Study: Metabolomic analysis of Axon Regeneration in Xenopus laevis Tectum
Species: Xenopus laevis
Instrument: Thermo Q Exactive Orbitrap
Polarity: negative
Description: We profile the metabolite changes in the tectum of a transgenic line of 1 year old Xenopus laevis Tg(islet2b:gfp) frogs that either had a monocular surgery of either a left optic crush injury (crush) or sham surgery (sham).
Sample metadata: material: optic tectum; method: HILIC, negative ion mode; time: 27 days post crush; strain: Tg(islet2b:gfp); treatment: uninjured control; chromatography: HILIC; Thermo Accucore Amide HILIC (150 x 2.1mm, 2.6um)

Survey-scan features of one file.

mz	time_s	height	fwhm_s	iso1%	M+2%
201.8017	723	2.6e4	8	-	-
258.0468	723	2.5e4	9	-	-
128.9586	723	2.1e4	3	-	-
93.0067	723	1.6e4	3	-	-
119.0339	723	1.5e4	3	-	-
92.9268	723	1.4e4	5	-	-
221.8523	723	1.1e4	4	-	-
170.8703	723	9.6e3	4	-	-
219.8551	723	7.6e3	4	-	-
135.9701	723	5.6e3	5	-	-
140.9119	723	4.5e3	9	-	-
208.9341	723	4.2e3	7	-	-
187.8606	724	3.4e4	3	-	-
174.9555	724	2.4e4	3	-	-
180.9725	724	2.1e4	4	-	-
166.8325	724	1.7e4	3	-	-
190.9280	724	1.1e4	5	-	-
127.0003	724	9.5e3	4	-	-
248.9606	724	7.9e3	4	-	-
172.8673	724	6.4e3	3	-	-
201.8017	729	7.2e4	4	-	-
180.9725	729	6.7e4	4	-	-
134.8651	729	5.9e4	3	-	-
257.8194	729	5.7e4	4	-	-
255.8223	729	5.5e4	4	-	-
174.9555	729	5.3e4	4	-	-
163.8388	729	5.0e4	4	-	-
127.0003	729	4.6e4	4	-	-
128.9586	729	4.3e4	4	-	-
82.9707	729	4.1e4	3	-	-
136.8622	729	3.9e4	4	-	-
190.9280	729	3.5e4	4	-	-
170.8702	729	3.5e4	4	-	-
102.9557	729	3.4e4	3	-	-
188.9713	729	3.2e4	4	-	-
248.9607	729	3.1e4	4	-	-
119.0340	729	3.0e4	5	-	-
219.8552	729	2.8e4	4	-	-
286.0813	729	2.7e4	8	13	-
207.8364	729	2.6e4	5	-	-
205.8394	729	2.5e4	4	-	-
221.8522	729	2.2e4	4	-	-
204.9438	729	2.0e4	4	-	-
172.8672	729	2.0e4	4	-	-
170.9436	729	1.7e4	4	-	-
259.8165	729	1.7e4	4	-	-
186.1032	729	1.7e4	4	16	-
180.8991	729	1.6e4	4	-	-
135.9701	729	1.6e4	4	-	-
381.1606	729	1.5e4	4	33	51
214.1347	729	1.5e4	4	-	-
140.9119	729	1.5e4	4	-	-
155.8734	729	1.5e4	4	-	-
107.9927	729	1.5e4	5	-	-
191.8547	729	1.4e4	3	-	-
194.9883	729	1.3e4	4	-	-
136.8610	729	1.3e4	4	-	-
316.9483	729	1.2e4	5	-	-
148.0065	729	1.1e4	4	-	-
105.9593	729	1.1e4	4	-	-
200.1190	729	1.1e4	4	-	-
129.9748	729	1.1e4	5	-	-
113.9879	729	1.1e4	4	-	-
184.8860	729	1.1e4	4	-	-
262.9765	729	9.5e3	5	-	-
298.0967	729	9.5e3	5	-	-
242.9436	729	9.3e3	4	-	-
330.9641	729	9.2e3	5	-	-
159.8444	729	8.7e3	4	-	-
119.9460	729	8.7e3	4	-	-
94.9239	729	8.6e3	4	-	-
223.8493	729	8.4e3	5	-	-
142.9089	729	8.0e3	6	-	-
173.0844	729	7.9e3	4	-	-
137.0082	729	7.5e3	3	-	-
138.8593	729	7.1e3	4	-	-
150.9408	729	6.9e3	3	-	-
236.0960	729	6.8e3	5	-	-
209.8335	729	6.8e3	5	-	-
256.9595	729	6.7e3	4	-	-
270.0655	729	6.2e3	3	-	-
159.8780	729	6.0e3	7	-	-
421.2273	729	5.8e3	8	-	-
228.9941	729	5.6e3	5	-	-
182.0220	729	5.5e3	3	-	-
177.8442	729	5.5e3	5	-	-
182.8961	729	5.4e3	4	-	-
162.9021	729	5.4e3	4	-	-
344.9795	729	5.3e3	6	-	-
203.7988	729	5.3e3	6	-	-
169.8733	729	5.2e3	5	-	-
250.1118	729	5.2e3	4	-	-
222.0802	729	5.0e3	4	-	-
130.9557	729	4.8e3	5	-	-
231.0709	729	4.8e3	4	-	-
146.9651	729	4.7e3	6	-	-
238.9317	729	4.6e3	4	-	-
258.9163	729	4.5e3	5	-	-
206.0125	729	4.3e3	4	-	-
87.7324	729	4.2e3	6	-	-
232.1091	729	3.7e3	6	-	-
284.0812	729	3.6e3	5	-	-
88.0028	729	3.5e3	5	-	-
68.9944	729	3.2e3	9	-	-
134.8640	730	2.0e4	5	-	-
244.9855	730	6.2e3	10	-	-
162.9816	730	3.0e3	47	-	-
178.9767	733	3.0e3	37	-	-
132.8669	738	6.7e4	6	-	-
158.8460	738	4.1e4	5	-	-
134.8640	738	3.8e4	3	-	-
134.8651	738	2.5e4	3	-	-
166.8325	738	2.2e4	5	-	-
221.8522	738	1.8e4	6	-	-
219.8551	738	1.5e4	7	-	-
127.0003	738	1.0e4	6	-	-
190.9280	738	9.4e3	8	-	-
191.8547	738	4.1e3	6	-	-
138.8592	738	3.8e3	5	-	-
174.9555	739	1.5e4	5	-	-
204.9438	739	8.5e3	8	-	-
102.9556	739	7.7e3	4	-	-
84.9500	740	4.6e4	6	-	-
92.0058	740	2.5e4	5	-	-
187.8605	740	2.4e4	4	-	-
82.9707	740	2.2e4	6	-	-
134.8639	740	2.1e4	4	-	-
160.8429	740	1.8e4	4	-	-
180.9725	740	1.4e4	5	-	-
128.9586	740	1.2e4	5	-	-
94.9894	740	7.5e3	4	-	-
92.9268	740	7.1e3	4	-	-
172.8672	740	5.9e3	7	-	-
80.9736	745	6.9e4	5	-	-
84.9500	745	5.9e4	4	-	-
187.8605	745	3.2e4	4	-	-
92.0058	745	2.9e4	4	-	-
91.0027	745	2.3e4	5	-	-
189.8576	745	2.2e4	3	-	-
128.9586	745	1.8e4	3	-	-
180.9724	745	1.3e4	3	-	-
93.0067	745	1.1e4	4	-	-
92.9268	745	8.8e3	5	-	-
223.8493	745	7.6e3	7	-	-
94.9239	745	7.2e3	4	-	-
235.0836	746	6.3e4	6	10	-
218.0933	746	5.4e4	5	-	-
207.8364	746	2.4e4	6	-	-
221.8522	746	2.1e4	4	-	-
219.8551	746	2.0e4	5	-	-
166.8325	746	1.7e4	4	-	-
174.9555	746	1.6e4	4	-	-
127.0003	746	1.1e4	4	-	-
170.8702	746	1.1e4	4	-	-
119.0339	746	1.0e4	5	-	-
94.9893	746	8.2e3	3	-	-
172.8672	746	6.0e3	4	-	-
194.9883	746	4.1e3	5	-	-
189.9311	746	3.9e3	4	-	-
132.8669	747	6.7e4	5	-	-
201.8017	747	5.7e4	5	-	-
257.8194	747	5.7e4	4	-	-
255.8223	747	5.5e4	6	-	-
158.8460	747	3.7e4	4	-	-
193.8152	747	2.7e4	5	-	-
136.8622	747	2.0e4	5	-	-
180.9725	747	1.9e4	2	-	-
259.8165	747	1.5e4	5	-	-
248.9606	747	9.4e3	6	-	-
135.9701	747	9.2e3	6	-	-
214.1347	747	9.0e3	5	-	-
200.1189	747	8.3e3	6	-	-
180.8991	747	7.6e3	6	-	-
105.9593	747	4.0e3	7	-	-
194.9149	747	3.3e3	14	-	-
270.0655	747	3.2e3	18	-	-
164.8387	747	3.1e3	7	-	-
132.8669	753	3.8e4	5	-	-
92.0058	753	3.0e4	4	-	-
158.8459	753	2.1e4	4	-	-
187.8604	753	1.9e4	7	-	-
102.9557	753	1.8e4	4	-	-
93.0067	753	1.4e4	5	-	-
92.9268	753	1.3e4	4	-	-
94.9894	753	8.1e3	6	-	-
137.0082	753	3.8e3	12	-	-
222.0802	753	3.2e3	10	-	-
235.0836	755	6.8e4	7	12	-
134.8639	755	4.5e4	7	-	-
193.8152	755	3.7e4	5	-	-
205.8393	755	3.5e4	7	-	-
134.8651	755	3.3e4	7	-	-
259.8165	755	3.2e4	5	-	-
207.8364	755	2.9e4	7	-	-
221.8522	755	2.9e4	7	-	-
219.8551	755	2.9e4	7	-	-
180.9725	755	2.5e4	4	-	-
136.8622	755	2.4e4	7	-	-
189.8576	755	2.2e4	5	-	-
439.6847	755	2.0e4	5	-	-
161.8417	755	1.9e4	5	-	-
209.0678	755	1.9e4	7	-	-
128.9586	755	1.6e4	6	-	-
441.6817	755	1.5e4	5	-	-
127.0003	755	1.5e4	4	-	-
248.9606	755	1.5e4	4	-	-
381.1606	755	1.4e4	7	-	-
163.8388	755	1.3e4	4	-	-
119.0339	755	1.2e4	5	-	-
186.1031	755	1.1e4	8	-	-
174.9555	755	1.1e4	8	-	-
209.8335	755	1.1e4	7	-	-
140.9119	755	1.0e4	7	-	-
443.6787	755	9.6e3	14	-	-
188.8970	755	9.6e3	12	-	-
170.8702	755	9.2e3	5	-	-
159.8444	755	8.9e3	5	-	-
188.9713	755	8.8e3	6	-	-
223.8493	755	8.4e3	9	-	-
262.9765	755	7.9e3	5	-	-
194.9882	755	7.5e3	7	-	-
190.9280	755	7.5e3	5	-	-
437.6879	755	7.3e3	14	-	-
119.9459	755	6.5e3	9	-	-
172.8672	755	6.4e3	6	-	-
258.8192	755	6.1e3	15	-	-
136.8610	755	6.0e3	6	-	-
256.8222	755	5.8e3	7	-	-
162.8411	755	5.7e3	5	-	-
316.9482	755	5.7e3	5	-	-
142.9089	755	5.7e3	10	-	-
383.1576	755	5.7e3	8	-	-
173.0844	755	5.3e3	8	-	-
190.8941	755	5.3e3	9	-	-
253.8270	755	5.2e3	5	-	-
250.1118	755	4.7e3	8	-	-
179.8413	755	4.5e3	14	-	-
129.9748	755	4.5e3	14	-	-
182.0220	755	4.4e3	8	-	-
469.7130	755	4.4e3	7	-	-
150.9407	755	4.4e3	6	-	-
330.9640	755	4.4e3	5	-	-
471.7102	755	4.3e3	8	-	-
261.8135	755	4.1e3	6	-	-
177.8442	755	4.1e3	18	-	-
445.6758	755	3.8e3	8	-	-
284.0811	755	3.7e3	17	-	-
196.9466	755	3.7e3	6	-	-
154.8978	755	3.7e3	14	-	-
264.9348	755	3.5e3	5	-	-
138.8592	755	3.1e3	14	-	-
84.9500	759	6.2e4	9	-	-
218.0933	759	5.6e4	6	11	-
193.8151	759	2.4e4	3	-	-
102.9557	759	1.7e4	5	-	-
187.8604	759	1.6e4	5	-	-
107.9927	759	1.1e4	4	-	-
94.9239	759	8.9e3	9	-	-
104.9527	759	7.1e3	6	-	-
211.0648	759	4.8e3	10	-	-
162.8418	759	4.7e3	6	-	-
166.9148	763	3.3e3	8	-	-
134.8936	766	4.5e3	4	-	-
164.8354	768	6.6e4	3	-	-
257.8194	768	6.2e4	3	-	-
255.8223	768	5.5e4	3	-	-
193.8151	768	2.4e4	3	-	-
207.8364	768	2.1e4	3	-	-
259.8164	768	1.9e4	3	-	-
82.9706	768	1.4e4	7	-	-
158.8459	768	1.4e4	3	-	-
127.0003	768	1.0e4	5	-	-
102.9556	768	8.5e3	4	-	-
161.8415	768	8.4e3	3	-	-
187.8605	768	7.7e3	4	-	-
166.8325	768	6.6e3	4	-	-
248.9606	768	6.5e3	5	-	-
174.9554	768	5.6e3	5	-	-
163.8387	768	5.2e3	5	-	-
223.8493	768	5.2e3	7	-	-
256.0496	769	6.5e4	5	9	34
105.0182	769	6.0e4	3	-	-
80.9736	769	5.9e4	4	-	-
201.8016	769	5.2e4	4	-	-
132.8669	769	3.6e4	5	-	-
84.9499	769	3.1e4	4	-	-
218.0932	769	2.9e4	5	-	-
205.8393	769	2.3e4	4	-	-
219.8551	769	2.0e4	3	-	-
221.8522	769	2.0e4	3	-	-
92.0058	769	1.6e4	3	-	-
441.6816	769	1.4e4	4	-	-
180.9724	769	1.3e4	4	-	-
136.8621	769	1.0e4	5	-	-
92.9268	769	9.7e3	3	-	-
119.0339	769	7.7e3	3	-	-
209.8335	769	6.7e3	3	-	-
107.9927	769	5.9e3	6	-	-
94.9893	769	5.9e3	4	-	-
159.8442	769	5.8e3	4	-	-
236.0869	769	4.6e3	7	-	-
135.9700	769	4.4e3	5	-	-
203.7987	769	4.3e3	4	-	-
228.9940	769	4.3e3	4	-	-
113.9878	769	3.7e3	5	-	-
194.9883	769	3.4e3	5	-	-
186.1030	776	3.8e3	4	-	-
84.9500	777	3.7e4	4	-	-
134.8639	777	3.2e4	5	-	-
127.0003	777	1.0e4	3	-	-
102.9556	777	7.8e3	5	-	-
166.8325	777	6.7e3	6	-	-
136.8610	777	6.0e3	6	-	-
190.8941	777	5.4e3	8	-	-
197.8021	777	4.8e3	4	-	-
179.8411	777	3.7e3	6	-	-
205.8394	778	3.4e4	6	4	95
259.8165	778	3.3e4	6	-	-
439.6847	778	2.8e4	7	-	-
441.6817	778	2.6e4	5	-	-
443.6788	778	1.7e4	7	-	-
158.8459	778	1.6e4	5	-	-
161.8415	778	1.5e4	5	-	-
209.8335	778	1.2e4	7	-	-
437.6879	778	1.1e4	4	-	-
159.8444	778	9.8e3	5	-	-
163.8387	778	7.9e3	7	-	-
187.8605	778	7.7e3	6	-	-
253.8270	778	6.9e3	16	-	-
469.7129	778	6.8e3	9	-	-
189.8576	778	6.5e3	5	-	-
413.6504	778	6.2e3	7	-	-
258.8192	778	6.1e3	4	-	-
174.9555	778	5.4e3	7	-	-
107.9927	778	4.6e3	4	-	-
415.6474	778	3.6e3	9	-	-
169.8733	778	3.5e3	5	-	-
222.0801	778	3.5e3	7	-	-
170.8702	778	3.1e3	5	-	-
132.8669	780	5.8e4	6	-	-
235.0836	780	5.0e4	5	10	-
164.8357	780	4.8e4	4	-	-
193.8152	780	4.5e4	5	-	-
381.1605	780	2.1e4	6	19	29
128.9586	780	1.9e4	4	-	-
136.8622	780	1.6e4	6	-	-
180.9725	780	1.5e4	6	-	-
94.9239	780	1.4e4	5	-	-
140.9119	780	1.2e4	4	-	-
127.0003	780	1.1e4	3	-	-
248.9606	780	1.1e4	6	-	-
162.8416	780	9.6e3	10	-	-
203.7987	780	7.7e3	5	-	-
135.9701	780	7.5e3	6	-	-
256.8221	780	7.1e3	4	-	-
142.9089	780	6.0e3	6	-	-
445.6759	780	5.7e3	4	-	-
262.9764	780	5.0e3	7	-	-
236.0960	780	4.6e3	6	-	-
194.9882	780	4.2e3	6	-	-
166.8343	780	4.2e3	10	-	-
231.0709	780	3.9e3	5	-	-
264.9348	780	3.5e3	7	-	-
218.0933	781	6.8e4	7	12	-
82.9707	781	4.4e4	5	-	-
219.8551	781	4.3e4	5	-	-
221.8522	781	4.1e4	5	-	-
92.9268	781	2.3e4	5	-	-
119.0339	781	1.8e4	6	-	-
102.9557	781	1.8e4	3	-	-
286.0813	781	1.5e4	7	-	-
186.1032	781	1.3e4	4	-	-
223.8493	781	1.3e4	5	-	-
148.0065	781	1.2e4	7	-	-
188.8970	781	1.2e4	7	-	-
214.1347	781	1.1e4	6	-	-
200.1189	781	1.1e4	6	-	-
134.8937	781	1.1e4	7	-	-
94.9894	781	9.8e3	7	-	-
116.0028	781	8.5e3	12	-	-
119.9459	781	8.1e3	6	-	-
117.9999	781	8.0e3	5	-	-
182.0220	781	7.5e3	8	-	-
228.9940	781	7.0e3	7	-	-
167.9310	781	6.7e3	7	-	-
173.0844	781	5.9e3	5	-	-
166.9148	781	5.7e3	7	-	-
116.9275	781	5.4e3	7	-	-
123.9010	781	5.3e3	6	-	-
250.1118	781	5.0e3	7	-	-
136.8907	781	4.8e3	6	-	-
155.8734	781	4.6e3	8	-	-
144.9226	781	4.4e3	3	-	-
197.0380	781	4.4e3	5	-	-
153.8678	781	4.2e3	6	-	-
118.9297	781	4.1e3	5	-	-
168.9119	781	4.1e3	7	-	-
330.9640	781	4.0e3	13	-	-
278.0733	781	3.5e3	4	-	-
70.9448	781	3.2e3	20	-	-
